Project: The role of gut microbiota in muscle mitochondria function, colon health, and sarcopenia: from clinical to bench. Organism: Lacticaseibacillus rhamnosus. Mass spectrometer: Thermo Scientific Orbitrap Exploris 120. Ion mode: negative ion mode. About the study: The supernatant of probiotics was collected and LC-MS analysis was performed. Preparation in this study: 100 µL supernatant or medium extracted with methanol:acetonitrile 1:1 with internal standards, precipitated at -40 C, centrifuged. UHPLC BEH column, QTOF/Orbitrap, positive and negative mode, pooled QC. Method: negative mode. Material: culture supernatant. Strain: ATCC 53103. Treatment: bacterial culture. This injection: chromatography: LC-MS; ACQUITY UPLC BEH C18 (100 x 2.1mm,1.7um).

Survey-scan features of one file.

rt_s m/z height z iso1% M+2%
235 843.9 1.5e5 - - -
235 672.3 9.9e4 1 62 -
235 398.2 6.1e4 - - -
235 917.5 6.0e4 - - -
235 546.7 5.1e4 - - -
236 627.3 1.1e6 1 31 -
236 341.1 8.1e5 - - -
236 315.1 7.1e5 - - -
236 648.3 5.3e5 1 25 -
236 331.2 5.3e5 - - -
236 373.2 4.5e5 - - -
236 646.3 3.9e5 1 31 -
236 648.8 3.4e5 - - -
236 675.3 2.4e5 - - -
236 410.1 2.1e5 1 29 -
236 523.3 1.9e5 - - -
236 452.2 1.8e5 - - -
236 878.9 1.6e5 - - -
236 145.0 1.5e5 - - -
236 350.1 1.3e5 - - -
236 518.2 1.0e5 - - -
236 728.8 7.2e4 - - -
236 598.8 5.3e4 - - -
236 452.7 5.1e4 - - -
236 282.2 4.3e4 - - -
236 498.2 4.3e4 - - -
236 382.1 1.3e6 - - -
236 376.1 7.5e5 - - -
236 233.1 6.6e5 - - -
236 383.1 6.6e5 - - -
236 629.8 6.5e5 - - -
236 406.2 5.6e5 - - -
236 630.3 4.5e5 - - -
236 432.7 2.8e5 - - -
236 742.3 2.3e5 1 39 -
236 879.4 1.8e5 - - -
236 866.4 1.8e5 1 45 -
236 322.6 1.1e5 - - -
236 610.2 1.0e5 - - -
236 869.9 1.0e5 - - -
